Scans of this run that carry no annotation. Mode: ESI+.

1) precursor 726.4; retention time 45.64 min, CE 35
259.2 = 16
292.3 = 12
304.2 = 13
399.9 = 8
406.2 = 9
469.3 = 10
487.3 = 13
529.1 = 12
545.4 = 30
553.4 = 25
578.6 = 14
584.6 = 16
585.4 = 18
608.3 = 71
609.2 = 100
613.5 = 72
614.4 = 24
615.7 = 31
625.5 = 12
627.0 = 65
627.7 = 95
628.7 = 9
632.8 = 27
655.3 = 24
657.6 = 9
664.4 = 26
667.7 = 18
674.5 = 14
686.5 = 8
689.5 = 15
691.2 = 9
695.1 = 8
707.1 = 49
707.8 = 22
708.4 = 39
709.6 = 11

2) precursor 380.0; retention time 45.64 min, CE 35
311.9 = 100

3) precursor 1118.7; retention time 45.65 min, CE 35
387.6 = 35
494.1 = 4
519.4 = 5
525.5 = 14
587.3 = 11
672.4 = 20
720.8 = 29
736.3 = 6
844.5 = 11
855.7 = 17
887.3 = 13
890.8 = 34
910.5 = 19
919.7 = 27
962.4 = 59
964.7 = 20
994.8 = 32
1008.0 = 9
1018.7 = 9
1030.7 = 9
1074.7 = 8
1075.9 = 20
1088.6 = 38
1090.6 = 39
1091.7 = 100
1101.5 = 4

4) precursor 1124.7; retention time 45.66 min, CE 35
994.6 = 4
995.6 = 6
1038.6 = 3
1065.7 = 50
1066.6 = 100
1096.6 = 4
1105.6 = 11
1106.6 = 27

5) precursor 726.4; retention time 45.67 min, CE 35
252.7 = 7
282.9 = 12
309.8 = 9
315.4 = 28
326.2 = 14
331.0 = 14
369.3 = 17
397.2 = 10
401.2 = 23
427.5 = 20
432.5 = 14
471.7 = 20
485.7 = 7
493.5 = 11
524.4 = 17
541.6 = 11
563.4 = 9
565.1 = 13
571.5 = 18
595.3 = 21
608.4 = 78
609.4 = 42
612.3 = 9
613.3 = 82
614.5 = 28
627.4 = 100
628.3 = 16
634.0 = 16
637.2 = 24
650.4 = 7
658.6 = 16
681.6 = 9
690.3 = 27
693.2 = 21
695.3 = 13
707.4 = 51

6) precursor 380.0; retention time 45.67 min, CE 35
311.9 = 100

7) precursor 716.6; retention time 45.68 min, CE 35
429.0 = 3
536.4 = 7
554.4 = 100
698.5 = 4

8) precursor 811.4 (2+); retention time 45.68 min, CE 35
308.3 = 3
666.1 = 13
680.1 = 47
680.9 = 8
722.6 = 12
727.7 = 3
736.6 = 100
737.5 = 18
788.1 = 17
789.0 = 4
793.2 = 6
794.1 = 5
801.8 = 6
994.4 = 4
1065.5 = 7
1066.5 = 5
1164.5 = 14
1165.6 = 13
1166.5 = 4
1221.6 = 7
1222.7 = 5

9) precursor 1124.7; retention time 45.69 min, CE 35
994.6 = 6
995.6 = 6
1037.6 = 4
1038.6 = 3
1065.7 = 100
1066.6 = 86
1095.6 = 3
1096.5 = 4
1105.6 = 23
1106.6 = 23

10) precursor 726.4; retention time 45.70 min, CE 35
237.6 = 7
285.1 = 12
287.5 = 8
294.3 = 17
296.0 = 9
320.4 = 8
322.7 = 7
337.5 = 7
345.5 = 7
417.2 = 27
460.0 = 20
469.7 = 7
513.3 = 6
518.1 = 8
524.1 = 12
541.6 = 8
546.3 = 11
551.0 = 8
554.3 = 7
568.4 = 8
608.4 = 54
609.3 = 98
613.5 = 76
614.5 = 12
627.5 = 100
628.6 = 41
639.5 = 6
657.1 = 12
665.6 = 7
679.2 = 11
685.8 = 7
689.4 = 16
691.4 = 10
707.3 = 46
708.2 = 15
726.6 = 8

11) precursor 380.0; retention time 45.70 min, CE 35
312.0 = 100

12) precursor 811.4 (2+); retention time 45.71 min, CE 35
666.2 = 12
680.1 = 48
681.0 = 13
722.7 = 11
728.0 = 6
736.3 = 33
737.0 = 100
738.0 = 4
787.8 = 6
788.5 = 18
793.3 = 6
794.0 = 8
801.7 = 4
994.4 = 4
995.4 = 3
1065.5 = 5
1066.5 = 7
1164.5 = 13
1165.5 = 19
1166.6 = 5
1221.6 = 5
1222.6 = 6
1223.7 = 3

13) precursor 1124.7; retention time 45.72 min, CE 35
994.6 = 6
995.5 = 8
1038.7 = 3
1065.7 = 81
1066.6 = 100
1096.6 = 3
1105.7 = 18
1106.6 = 29

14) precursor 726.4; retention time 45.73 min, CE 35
325.3 = 9
345.3 = 6
355.4 = 15
361.3 = 5
367.3 = 7
417.2 = 7
419.1 = 12
432.1 = 7
444.0 = 8
459.2 = 4
465.2 = 5
478.1 = 8
482.2 = 19
496.8 = 12
514.4 = 10
532.4 = 7
535.5 = 5
585.0 = 10
589.8 = 8
607.8 = 22
608.5 = 92
609.3 = 77
613.5 = 22
614.5 = 6
627.3 = 100
628.4 = 39
632.5 = 5
638.2 = 10
640.5 = 9
650.3 = 5
679.6 = 9
680.7 = 16
681.8 = 12
690.9 = 6
707.4 = 37
708.2 = 15

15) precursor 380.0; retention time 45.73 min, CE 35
311.9 = 100

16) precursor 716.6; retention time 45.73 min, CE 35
429.1 = 5
536.4 = 8
554.4 = 100

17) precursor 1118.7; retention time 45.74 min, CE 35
366.2 = 5
374.4 = 28
403.2 = 23
630.6 = 4
647.3 = 12
693.5 = 8
771.6 = 13
826.4 = 19
829.0 = 53
833.7 = 23
865.5 = 5
877.7 = 25
879.2 = 11
910.7 = 3
948.3 = 64
956.6 = 12
962.9 = 55
1008.4 = 77
1013.5 = 19
1062.6 = 9
1075.4 = 37
1091.0 = 52
1091.6 = 100
1101.8 = 5

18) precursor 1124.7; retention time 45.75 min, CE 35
863.5 = 3
994.6 = 7
995.6 = 6
1038.7 = 3
1065.8 = 100
1066.7 = 82
1096.7 = 3
1105.6 = 21
1106.7 = 22

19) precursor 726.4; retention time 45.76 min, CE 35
256.5 = 6
313.3 = 8
349.1 = 11
351.2 = 7
384.8 = 8
393.3 = 6
419.8 = 9
427.2 = 4
431.3 = 6
440.5 = 5
446.7 = 5
461.3 = 8
463.3 = 3
464.5 = 8
493.8 = 8
501.3 = 14
511.2 = 4
520.6 = 7
526.3 = 5
529.3 = 11
531.6 = 4
559.2 = 7
585.6 = 4
587.2 = 6
608.3 = 82
609.3 = 100
610.6 = 4
613.6 = 22
627.5 = 83
628.6 = 11
632.2 = 6
679.2 = 3
687.0 = 5
689.1 = 6
707.6 = 48
708.5 = 16

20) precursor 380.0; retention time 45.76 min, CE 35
311.9 = 100

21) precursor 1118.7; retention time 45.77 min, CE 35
586.5 = 45
763.5 = 100
794.5 = 81
825.5 = 13
834.8 = 15
861.3 = 50
875.4 = 66
912.5 = 18
930.6 = 69
1013.6 = 67
1019.5 = 25
1033.5 = 17
1034.8 = 39
1045.7 = 29
1089.4 = 66
1090.4 = 22
1091.6 = 64
1101.1 = 14

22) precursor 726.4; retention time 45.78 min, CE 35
229.1 = 6
333.2 = 3
354.5 = 12
367.3 = 5
373.3 = 4
383.3 = 6
437.6 = 11
492.5 = 8
500.4 = 5
512.3 = 8
512.9 = 4
529.0 = 10
540.6 = 3
545.4 = 3
583.3 = 3
608.3 = 50
609.3 = 76
612.8 = 4
613.5 = 6
614.5 = 10
622.7 = 6
627.6 = 100
628.5 = 12
640.3 = 5
651.1 = 4
673.3 = 6
689.5 = 8
707.3 = 24
708.2 = 23
708.9 = 4

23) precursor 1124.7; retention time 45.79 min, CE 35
994.6 = 3
995.6 = 8
1038.6 = 4
1065.7 = 37
1066.7 = 100
1096.7 = 4
1105.8 = 10
1106.7 = 25

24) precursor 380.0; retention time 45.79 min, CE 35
311.9 = 100

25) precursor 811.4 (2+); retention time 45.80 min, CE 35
666.1 = 14
680.1 = 55
681.0 = 10
722.6 = 14
723.6 = 3
728.1 = 5
736.6 = 100
737.5 = 19
788.1 = 19
788.9 = 5
793.2 = 5
794.0 = 5
801.8 = 4
994.5 = 3
1065.5 = 8
1066.5 = 3
1164.6 = 16
1165.6 = 11
1166.5 = 3
1221.5 = 6
1222.6 = 4

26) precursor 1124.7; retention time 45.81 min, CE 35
994.5 = 6
995.6 = 7
1038.7 = 4
1065.6 = 91
1066.6 = 100
1095.7 = 4
1096.7 = 4
1105.6 = 20
1106.6 = 29

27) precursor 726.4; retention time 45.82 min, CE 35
308.1 = 4
333.1 = 7
350.3 = 8
351.0 = 6
385.5 = 8
446.2 = 5
489.8 = 6
525.5 = 5
559.6 = 3
583.5 = 9
608.2 = 100
609.4 = 67
613.4 = 5
614.6 = 18
623.5 = 6
627.5 = 54
628.6 = 9
632.7 = 5
681.0 = 4
690.8 = 5
692.8 = 5
694.3 = 4
707.5 = 10
708.6 = 16

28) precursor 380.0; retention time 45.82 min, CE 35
311.9 = 100

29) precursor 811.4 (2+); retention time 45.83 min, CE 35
666.2 = 13
680.1 = 41
681.0 = 7
722.4 = 6
723.1 = 9
736.6 = 100
737.5 = 14
788.1 = 17
788.9 = 5
793.1 = 6
794.1 = 6
801.7 = 6
1065.5 = 7
1164.5 = 17
1165.5 = 12
1221.6 = 5
1222.6 = 5

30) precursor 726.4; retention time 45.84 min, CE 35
246.4 = 6
347.2 = 5
358.5 = 6
361.3 = 9
376.4 = 7
400.2 = 5
431.2 = 6
434.3 = 8
445.9 = 5
461.6 = 12
464.9 = 6
497.5 = 6
499.3 = 7
515.6 = 15
529.4 = 15
578.7 = 10
584.3 = 8
585.6 = 7
587.2 = 6
607.0 = 7
608.4 = 100
609.3 = 73
612.5 = 5
613.4 = 29
614.3 = 22
621.3 = 5
627.3 = 60
628.1 = 24
628.8 = 20
632.7 = 14
636.4 = 5
680.2 = 21
681.5 = 9
694.4 = 7
707.5 = 17
708.3 = 18
